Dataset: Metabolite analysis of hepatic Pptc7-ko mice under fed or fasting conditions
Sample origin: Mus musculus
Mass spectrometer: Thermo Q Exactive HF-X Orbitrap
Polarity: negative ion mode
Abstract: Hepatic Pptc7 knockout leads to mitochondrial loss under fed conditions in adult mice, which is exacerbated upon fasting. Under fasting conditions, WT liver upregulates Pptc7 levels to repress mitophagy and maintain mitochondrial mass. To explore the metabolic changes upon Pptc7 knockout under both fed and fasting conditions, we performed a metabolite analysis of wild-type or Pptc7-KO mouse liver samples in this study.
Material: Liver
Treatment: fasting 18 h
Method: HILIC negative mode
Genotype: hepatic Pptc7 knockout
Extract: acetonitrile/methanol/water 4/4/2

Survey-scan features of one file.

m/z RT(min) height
292.946 9.68 1.4e6
370.868 9.68 1.2e6
314.929 9.68 8.7e5
315.927 9.68 5.8e5
140.986 9.68 5.8e5
313.931 9.69 4.4e6
232.979 9.69 3.3e6
310.902 9.69 2.0e6
84.950 9.69 1.2e6
233.924 9.69 1.0e6
286.912 9.69 1.0e6
376.118 9.74 7.9e5
116.024 9.75 1.6e6
101.023 9.75 1.2e6
99.008 9.76 1.5e6
112.987 9.76 1.2e6
111.008 9.76 1.1e6
127.001 9.77 8.1e5
196.058 9.78 1.1e6
270.101 9.78 5.3e5
151.017 9.79 4.1e6
228.993 9.79 2.6e6
290.945 9.79 2.2e6
129.018 9.79 1.9e6
220.007 9.79 1.8e6
128.034 9.79 1.3e6
131.045 9.79 5.7e5
123.901 9.80 2.5e6
116.927 9.80 2.4e6
207.051 9.80 1.9e6
99.008 9.81 1.4e6
116.933 9.81 5.7e5
507.665 9.81 5.7e5
524.656 9.82 2.1e6
174.457 9.82 7.2e5
72.992 9.82 5.4e5
512.656 9.83 3.2e6
123.901 9.83 2.4e6
351.057 9.83 2.1e6
274.950 9.83 1.2e6
113.023 9.83 9.6e5
258.986 9.83 8.4e5
174.016 9.83 7.8e5
157.005 9.83 6.6e5
198.043 9.83 5.7e5
511.648 9.84 1.7e6
88.039 9.84 1.6e6
184.058 9.84 1.4e6
175.714 9.84 5.6e5
141.123 9.85 7.0e5
175.172 9.86 4.0e6
499.650 9.86 2.6e6
498.641 9.86 1.5e6
99.008 9.86 9.1e5
140.985 9.86 6.2e5
174.903 9.86 5.3e5
116.024 9.87 1.4e6
217.108 9.87 1.2e6
79.956 9.87 1.1e6
91.029 9.87 1.1e6
136.990 9.87 9.6e5
497.633 9.87 8.7e5
253.002 9.88 1.5e6
175.593 9.88 7.8e5
260.002 9.88 7.8e5
239.023 9.88 7.0e5
485.634 9.90 2.8e6
259.130 9.90 7.2e5
473.634 9.91 4.7e6
371.083 9.91 3.7e6
154.946 9.91 3.0e6
484.625 9.91 6.6e5
472.626 9.93 1.8e6
194.874 9.94 2.1e6
234.921 9.94 6.9e5
140.908 9.94 6.7e5
208.934 9.95 2.9e6
116.024 9.95 1.6e6
379.071 9.95 5.6e5
413.091 9.96 2.8e6
435.066 9.96 1.6e6
135.970 9.96 1.1e6
369.016 9.96 7.6e5
136.891 9.97 2.5e6
391.109 9.97 2.3e6
177.040 9.97 2.1e6
161.913 9.97 1.6e6
277.054 9.97 1.4e6
399.095 9.97 1.4e6
75.008 9.97 1.3e6
128.034 9.97 1.3e6
214.964 9.97 1.0e6
446.993 9.97 9.3e5
230.996 9.97 7.7e5
459.618 9.98 2.8e6
84.950 9.98 2.6e6
391.571 9.98 2.3e6
294.976 9.98 1.8e6
272.114 9.98 1.6e6
135.894 9.98 8.5e5
299.024 9.98 8.1e5
117.928 9.98 7.2e5
159.029 9.98 5.8e5
456.021 9.98 5.8e5
140.985 9.98 5.5e5
158.938 9.99 3.4e6
274.129 9.99 2.5e6
272.883 9.99 2.0e6
191.019 9.99 1.4e6
806.132 9.99 1.3e6
129.018 9.99 1.2e6
236.953 9.99 1.1e6
147.029 9.99 1.0e6
195.905 9.99 1.0e6
96.975 9.99 9.8e5
187.108 9.99 7.9e5
458.610 9.99 6.4e5
362.103 9.99 5.7e5
103.039 10.00 2.4e6
181.028 10.00 1.5e6
195.225 10.00 1.3e6
314.930 10.00 1.3e6
210.931 10.00 1.2e6
315.927 10.00 9.2e5
237.950 10.00 8.8e5
140.907 10.00 6.5e5
173.957 10.01 2.0e6
167.931 10.01 7.5e5
310.902 10.02 1.8e6
292.891 10.02 1.6e6
174.954 10.02 1.6e6
370.868 10.02 1.2e6
144.066 10.02 7.0e5
391.908 10.03 2.3e6
286.912 10.03 9.7e5
366.079 10.03 1.9e6
208.984 10.03 1.8e6
241.011 10.03 1.8e6
151.012 10.03 1.1e6
336.898 10.03 6.7e5
375.950 10.04 3.0e6
445.602 10.04 1.8e6
155.045 10.04 1.4e6
303.032 10.04 1.4e6
453.927 10.04 1.2e6
135.944 10.04 8.2e5
124.094 10.05 4.2e6
297.972 10.05 3.4e6
193.035 10.05 1.6e6
399.095 10.06 7.3e5
419.957 10.07 5.6e5
165.040 10.08 1.9e6
228.087 10.08 1.6e6
320.065 10.08 1.3e6
404.104 10.08 9.4e5
286.978 10.08 9.4e5
123.670 10.08 7.9e5
124.344 10.08 7.7e5
305.081 10.08 6.4e5
123.302 10.08 5.3e5
343.081 10.08 5.2e5
124.097 10.09 4.8e6
123.668 10.09 2.4e6
124.346 10.09 2.4e6
181.028 10.09 1.9e6
341.108 10.09 1.3e6
355.118 10.09 9.5e5
281.996 10.09 8.8e5
293.099 10.09 6.3e5
330.028 10.09 5.7e5
466.123 10.10 3.4e6
250.019 10.11 9.4e5
150.022 10.12 4.8e6
81.952 10.12 3.8e6
80.964 10.12 1.1e6
124.647 10.12 8.9e5
874.096 10.13 4.6e6
106.980 10.13 2.7e6
124.418 10.13 2.0e6
248.766 10.13 1.9e6
374.036 10.13 1.7e6
999.108 10.13 1.6e6
249.274 10.13 1.4e6
521.033 10.13 1.4e6
123.371 10.13 1.3e6
123.303 10.13 1.1e6
223.932 10.13 1.1e6
187.002 10.13 1.0e6
80.956 10.13 7.9e5
124.716 10.13 7.8e5
411.983 10.13 7.4e5
812.587 10.13 6.9e5
811.587 10.13 6.9e5
122.996 10.13 6.8e5
874.595 10.13 5.7e5
455.145 10.13 5.3e5
123.595 10.14 9.5e5
128.006 10.14 5.3e5
452.137 10.15 4.2e6
330.130 10.15 3.4e6
